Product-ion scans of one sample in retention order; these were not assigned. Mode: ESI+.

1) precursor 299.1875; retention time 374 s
105.039   73 | 119.056   65 | 133.074   82 | 143.060   66 | 145.075   69 | 155.061   50 | 157.075   61 | 159.055   57 |
159.092   68 | 169.077   63 | 173.073   54 | 183.095   100 | 187.090   52 | 197.111   81 | 201.108   52 | 211.131   50 |
215.126   54 | 299.188   97

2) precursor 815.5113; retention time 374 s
353.199   4 | 354.202   1 | 416.232   2 | 416.735   1 | 467.272   1 | 468.280   1 | 485.283   39 | 486.287   13 |
487.293   2 | 813.494   2 | 815.511   100

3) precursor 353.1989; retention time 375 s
91.022   1 | 105.041   2 | 119.056   1 | 131.058   1 | 133.073   1 | 145.073   3 | 147.091   1 | 173.071   1 |
173.110   1 | 185.110   1 | 186.077   1 | 194.073   2 | 203.082   2 | 257.053   1 | 295.124   1 | 337.137   1 |
351.177   1 | 353.198   100

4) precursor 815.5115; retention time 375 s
353.199   4 | 467.272   3 | 468.278   3 | 485.283   46 | 486.287   15 | 487.289   3 | 783.486   2 | 813.495   1 |
815.511   100

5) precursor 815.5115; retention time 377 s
353.199   5 | 485.284   74 | 486.287   23 | 487.291   4 | 813.494   2 | 815.511   100

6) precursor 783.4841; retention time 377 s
294.300   1 | 317.198   1 | 339.184   5 | 393.197   1 | 397.194   1 | 451.244   1 | 465.257   13 | 466.261   4 |
466.324   2 | 467.272   36 | 468.277   11 | 469.280   3 | 713.406   2 | 714.408   1 | 765.473   2 | 766.476   1 |
781.469   31 | 783.485   100

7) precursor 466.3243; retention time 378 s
98.953   2 | 154.986   6 | 294.302   100 | 295.306   24 | 296.310   3 | 312.314   24 | 313.318   6 | 392.285   6 |
448.312   5 | 463.236   3 | 464.231   6 | 466.325   8

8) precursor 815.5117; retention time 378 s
353.199   6 | 449.225   2 | 483.269   3 | 485.284   79 | 486.288   25 | 487.291   5 | 813.495   6 | 815.511   100

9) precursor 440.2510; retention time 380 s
95.053   32 | 104.076   43 | 131.058   35 | 133.074   54 | 149.072   40 | 159.057   27 | 176.084   100 | 177.069   58 |
184.052   41 | 194.097   33 | 195.036   39 | 212.064   53 | 213.049   30 | 230.076   85 | 283.250   31 | 296.128   40 |
340.310   48 | 408.221   39

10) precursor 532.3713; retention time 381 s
86.063   5 | 104.076   22 | 146.956   7 | 429.270   2 | 473.296   100 | 474.299   28 | 475.303   4 | 532.372   15

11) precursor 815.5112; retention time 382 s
353.199   4 | 354.202   1 | 449.228   1 | 485.284   28 | 486.287   9 | 487.294   2 | 813.496   3 | 815.511   100

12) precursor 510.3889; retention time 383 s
86.063   13 | 104.076   100 | 105.080   6 | 124.972   24 | 166.039   4 | 184.052   79 | 185.054   5 | 447.245   2 |
507.268   10 | 508.272   6 | 510.388   57

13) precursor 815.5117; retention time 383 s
353.199   3 | 354.204   1 | 416.233   1 | 416.733   1 | 485.284   25 | 486.287   7 | 487.290   1 | 813.494   1 |
815.512   100

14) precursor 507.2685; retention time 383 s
86.063   12 | 104.076   100 | 105.079   4 | 124.972   22 | 166.038   3 | 184.052   78 | 185.055   3 | 359.208   2 |
447.244   3 | 507.269   19

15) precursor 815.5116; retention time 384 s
353.199   4 | 354.203   1 | 416.233   1 | 485.284   31 | 486.287   10 | 487.291   1 | 815.511   100

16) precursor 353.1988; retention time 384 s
91.021   1 | 107.056   1 | 117.045   1 | 119.056   1 | 121.070   1 | 145.076   1 | 173.106   1 | 194.077   1 |
196.055   1 | 199.094   1 | 237.087   1 | 351.176   1 | 353.199   100

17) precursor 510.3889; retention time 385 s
86.063   9 | 104.076   100 | 105.079   6 | 124.972   20 | 166.040   3 | 184.052   83 | 185.055   6 | 510.388   69

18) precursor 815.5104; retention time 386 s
353.198   4 | 354.201   1 | 416.235   2 | 416.734   1 | 467.272   2 | 468.278   1 | 483.265   2 | 485.283   38 |
486.288   13 | 487.291   2 | 797.502   2 | 813.493   4 | 815.509   100

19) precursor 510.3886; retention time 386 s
86.062   10 | 104.076   100 | 105.079   5 | 124.971   20 | 166.040   2 | 184.052   81 | 185.056   5 | 508.372   2 |
510.389   65

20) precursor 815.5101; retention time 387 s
353.199   3 | 354.203   1 | 416.231   1 | 467.272   2 | 483.267   1 | 485.284   46 | 486.288   17 | 487.293   3 |
797.503   2 | 798.502   1 | 813.494   3 | 815.510   100

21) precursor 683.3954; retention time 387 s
339.183   7 | 340.186   1 | 353.198   12 | 354.203   2 | 355.178   1 | 355.211   2 | 367.180   21 | 368.183   5 |
369.187   1 | 383.210   1 | 639.401   1 | 655.396   1 | 665.380   1 | 683.393   100

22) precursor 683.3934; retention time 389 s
339.182   10 | 340.186   2 | 353.197   2 | 355.214   1 | 367.179   31 | 368.183   7 | 369.184   1 | 639.404   1 |
655.400   1 | 665.381   1 | 683.394   100

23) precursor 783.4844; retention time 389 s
319.212   1 | 339.185   2 | 465.255   2 | 466.257   1 | 467.272   27 | 468.276   10 | 469.279   2 | 471.324   1 |
765.472   1 | 781.468   4 | 783.483   100

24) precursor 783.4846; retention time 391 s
319.209   1 | 339.183   3 | 465.256   4 | 466.260   1 | 467.273   30 | 468.276   12 | 469.280   2 | 471.324   10 |
472.329   2 | 765.474   1 | 781.469   10 | 783.485   100

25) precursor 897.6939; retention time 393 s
75.009   6 | 85.067   3 | 93.022   24 | 127.120   3 | 133.022   4 | 141.138   2 | 155.154   3 | 247.064   2 |
299.281   5 | 317.293   100 | 318.296   22 | 319.299   2 | 395.309   6 | 471.324   4

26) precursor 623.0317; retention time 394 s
184.052   4 | 289.930   5 | 290.914   4 | 331.943   9 | 351.950   7 | 353.945   4 | 393.963   15 | 413.970   10 |
415.965   10 | 455.982   14 | 457.976   4 | 475.989   17 | 477.985   28 | 478.984   4 | 540.004   76 | 541.007   9 |
558.015   24 | 623.031   100

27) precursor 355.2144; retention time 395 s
105.038   1 | 143.059   1 | 195.084   1 | 204.090   1 | 353.199   2 | 355.214   100

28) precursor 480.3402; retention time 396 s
98.065   5 | 98.952   6 | 154.986   5 | 172.998   3 | 308.319   100 | 309.323   28 | 310.329   2 | 326.330   15 |
327.335   4 | 406.295   2 | 417.183   2 | 418.188   2 | 462.332   2 | 480.341   8

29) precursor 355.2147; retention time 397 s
91.021   5 | 95.054   3 | 105.039   3 | 117.040   2 | 119.056   2 | 121.073   3 | 131.057   5 | 133.074   3 |
143.063   2 | 145.074   3 | 147.092   2 | 155.060   2 | 157.078   3 | 169.078   3 | 310.335   7 | 311.336   3 |
353.198   6 | 355.215   100

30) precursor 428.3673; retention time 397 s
84.995   67 | 85.998   3 | 95.053   2 | 144.076   12 | 267.254   5 | 285.265   1 | 369.291   19 | 370.294   4 |
428.367   100

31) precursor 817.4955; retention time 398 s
109.072   5 | 121.073   5 | 133.074   6 | 135.090   12 | 175.053   15 | 217.176   5 | 241.141   5 | 447.211   6 |
449.227   6 | 465.223   15 | 467.240   6 | 467.268   7 | 485.284   61 | 486.290   29 | 487.292   8 | 797.500   5 |
814.505   10 | 815.510   100

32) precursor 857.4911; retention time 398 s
353.197   7 | 407.216   8 | 428.366   9 | 437.230   7 | 465.258   5 | 467.274   11 | 525.279   8 | 527.296   100 |
528.298   41 | 529.306   8 | 797.467   33 | 798.480   21 | 799.480   13 | 855.503   25

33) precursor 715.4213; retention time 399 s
184.050   1 | 325.263   2 | 339.182   2 | 355.215   1 | 397.191   3 | 399.207   3 | 400.210   1 | 611.411   1 |
637.389   6 | 638.396   2 | 655.399   20 | 656.402   8 | 657.409   2 | 697.414   3 | 698.415   1 | 699.420   1 |
713.403   5 | 715.420   100

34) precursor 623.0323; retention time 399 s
289.932   5 | 331.942   8 | 351.948   6 | 353.943   3 | 373.956   3 | 393.964   16 | 413.970   11 | 415.965   9 |
455.984   17 | 457.978   5 | 475.989   16 | 477.986   29 | 540.004   82 | 541.005   11 | 558.015   27 | 623.032   100

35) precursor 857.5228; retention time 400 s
353.200   1 | 437.240   1 | 467.273   1 | 527.296   9 | 528.299   3 | 529.304   1 | 797.500   3 | 798.502   1 |
857.523   100

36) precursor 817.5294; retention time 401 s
133.074   9 | 135.090   22 | 147.091   8 | 175.053   100 | 175.126   8 | 176.057   15 | 213.072   11 | 217.177   11 |
253.107   8 | 259.154   14 | 431.288   14 | 433.232   11 | 449.298   10 | 465.259   9 | 485.281   12 | 486.290   9 |
689.456   9 | 815.478   77

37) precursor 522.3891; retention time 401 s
86.063   19 | 104.076   74 | 105.080   6 | 124.972   33 | 166.040   7 | 181.004   26 | 182.008   2 | 184.052   83 |
185.056   7 | 224.084   2 | 240.083   31 | 241.084   3 | 522.388   100

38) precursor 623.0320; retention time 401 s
289.932   4 | 331.943   9 | 351.951   6 | 353.945   4 | 393.963   15 | 413.971   10 | 415.965   9 | 455.983   17 |
457.977   5 | 475.988   18 | 477.985   29 | 540.004   80 | 541.008   8 | 558.016   26 | 623.033   100

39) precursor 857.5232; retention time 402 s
353.200   1 | 407.225   1 | 437.239   1 | 467.273   1 | 527.295   16 | 528.300   6 | 529.302   1 | 797.502   3 |
798.504   2 | 799.495   1 | 855.506   1 | 857.523   100

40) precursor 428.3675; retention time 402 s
84.995   91 | 85.997   4 | 95.054   2 | 109.070   2 | 144.076   15 | 267.255   4 | 285.264   2 | 369.292   22 |
370.295   5 | 428.367   100

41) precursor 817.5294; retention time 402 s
121.073   5 | 135.090   10 | 147.092   5 | 149.107   4 | 175.053   55 | 176.056   7 | 189.070   4 | 213.072   6 |
217.177   7 | 253.107   4 | 259.153   6 | 431.289   6 | 433.231   6 | 449.300   5 | 465.261   4 | 486.291   6 |
689.459   5 | 815.476   100

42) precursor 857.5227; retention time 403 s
353.199   2 | 354.201   1 | 437.241   1 | 467.272   2 | 468.275   1 | 527.295   24 | 528.299   8 | 529.302   1 |
797.501   3 | 798.506   2 | 799.491   1 | 855.506   1 | 857.523   100

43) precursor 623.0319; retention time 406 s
289.931   5 | 325.202   5 | 331.942   9 | 351.949   7 | 393.963   17 | 413.970   11 | 415.966   10 | 455.982   17 |
457.977   4 | 475.989   16 | 477.985   29 | 540.003   81 | 541.008   9 | 558.015   27 | 623.032   100

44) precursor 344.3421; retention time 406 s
74.024   90 | 85.066   14 | 91.022   5 | 92.038   12 | 93.037   5 | 105.040   7 | 133.074   6 | 135.052   5 |
135.090   8 | 157.078   7 | 159.091   5 | 161.071   6 | 169.080   5 | 171.094   4 | 282.262   5 | 285.206   7 |
326.327   7 | 344.342   100

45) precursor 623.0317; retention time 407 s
269.923   4 | 289.929   5 | 325.203   31 | 331.942   10 | 351.951   5 | 393.963   17 | 395.958   4 | 413.970   11 |
415.965   11 | 455.981   16 | 457.977   4 | 475.989   16 | 477.985   31 | 540.003   84 | 541.006   10 | 558.016   25 |
623.033   100

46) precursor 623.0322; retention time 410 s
287.935   4 | 289.929   5 | 290.914   4 | 329.947   4 | 331.941   8 | 351.950   7 | 393.963   19 | 413.971   12 |
415.965   11 | 455.983   16 | 457.977   5 | 475.990   20 | 477.984   31 | 478.986   4 | 540.004   80 | 541.007   10 |
558.014   27 | 623.031   100

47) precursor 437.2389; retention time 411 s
135.089   11 | 203.080   10 | 209.081   11 | 233.102   57 | 242.108   100 | 251.114   25 | 261.101   12 | 272.118   11 |
347.178   15 | 355.149   9 | 356.190   13 | 376.313   16 | 387.176   15 | 398.221   34 | 398.724   18 | 407.224   26 |
407.727   17 | 429.189   30

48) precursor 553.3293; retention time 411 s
121.072   42 | 143.060   44 | 145.075   40 | 157.077   58 | 169.078   56 | 171.094   60 | 181.079   47 | 183.094   42 |
195.096   41 | 196.103   45 | 197.111   51 | 209.111   52 | 211.129   100 | 221.113   40 | 223.130   45 | 235.131   48 |
237.146   41 | 553.329   71

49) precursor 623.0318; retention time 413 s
289.930   5 | 329.948   4 | 331.941   9 | 333.940   4 | 351.951   7 | 353.944   4 | 393.962   16 | 413.971   13 |
415.965   11 | 455.981   14 | 457.979   5 | 475.990   17 | 477.986   30 | 478.984   4 | 540.004   83 | 541.007   9 |
558.015   25 | 623.031   100

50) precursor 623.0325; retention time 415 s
289.931   5 | 331.944   8 | 351.951   7 | 393.963   17 | 413.970   10 | 415.965   10 | 455.981   14 | 457.979   4 |
475.990   18 | 477.985   30 | 540.004   83 | 541.008   8 | 558.016   28 | 623.032   100

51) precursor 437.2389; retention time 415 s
135.089   12 | 183.082   12 | 194.075   10 | 203.082   27 | 233.102   36 | 242.108   65 | 251.115   15 | 253.102   12 |
347.178   13 | 356.190   17 | 376.311   56 | 387.178   13 | 389.215   18 | 398.221   100 | 398.722   58 | 399.225   14 |
407.227   66 | 407.728   30

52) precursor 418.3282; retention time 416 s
90.004   3 | 108.017   13 | 336.316   41 | 337.319   10 | 354.327   100 | 355.330   22 | 356.334   3

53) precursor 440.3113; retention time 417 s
124.010   2 | 130.002   1 | 152.043   9 | 166.061   2 | 194.093   2 | 203.082   2 | 233.102   2 | 236.144   1 |
242.107   3 | 360.314   6 | 361.317   2 | 362.297   1 | 376.310   19 | 377.313   5 | 398.220   1 | 398.723   2 |
425.287   3 | 440.311   100

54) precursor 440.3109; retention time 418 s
124.008   2 | 125.016   2 | 152.043   9 | 153.049   1 | 166.060   2 | 194.094   2 | 203.083   1 | 233.101   1 |
236.145   2 | 242.109   1 | 306.227   1 | 360.315   6 | 361.316   1 | 362.294   2 | 376.310   17 | 377.314   5 |
425.287   3 | 440.311   100

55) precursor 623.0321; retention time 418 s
289.929   4 | 331.944   7 | 333.940   4 | 351.951   6 | 353.946   5 | 393.963   17 | 413.970   10 | 415.965   9 |
455.983   13 | 457.979   4 | 475.989   18 | 477.985   27 | 540.004   78 | 541.006   9 | 558.015   23 | 559.018   4 |
623.032   100

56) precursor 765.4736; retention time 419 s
184.052   5 | 301.203   1 | 339.183   10 | 340.185   2 | 365.200   3 | 431.248   1 | 440.314   1 | 449.262   31 |
450.265   9 | 451.271   2 | 485.284   1 | 681.413   4 | 682.417   2 | 721.482   1 | 747.461   3 | 748.467   1 |
749.465   1 | 765.474   100

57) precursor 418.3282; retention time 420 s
72.009   2 | 90.004   5 | 108.017   14 | 310.296   3 | 336.315   54 | 337.319   13 | 338.322   2 | 343.182   3 |
354.328   100 | 355.329   19 | 356.329   3

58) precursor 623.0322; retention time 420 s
269.922   4 | 289.930   6 | 290.913   4 | 291.925   4 | 331.943   9 | 351.951   6 | 353.945   4 | 393.964   18 |
413.971   14 | 415.966   12 | 455.982   16 | 457.977   5 | 475.989   21 | 477.986   32 | 540.003   82 | 541.006   10 |
558.016   26 | 623.031   100

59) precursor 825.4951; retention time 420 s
184.052   5 | 339.181   9 | 359.208   2 | 440.308   4 | 447.241   4 | 449.263   10 | 450.263   3 | 467.272   9 |
507.268   100 | 508.272   34 | 509.280   10 | 543.288   6 | 765.475   41 | 766.478   23 | 767.486   8 | 769.508   5 |
823.480   82 | 825.494   68

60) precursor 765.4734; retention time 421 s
184.052   5 | 301.202   2 | 339.183   13 | 340.185   3 | 365.198   3 | 396.281   1 | 431.251   1 | 449.261   41 |
450.264   11 | 451.271   3 | 485.285   1 | 681.415   5 | 682.417   2 | 747.464   4 | 748.462   2 | 765.474   100

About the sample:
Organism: Sarcophyton glaucum
Instrument: maXis
Latitude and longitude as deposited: 7.27 N, 134.53 E
Genotype: clade F
Extract: dichloromethane-methanol (1:1)
Method: C18 reverse phase, ESI positive, maXis
Material: soft coral tissue, dried
Data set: Sarcophyton coral samples from Palau
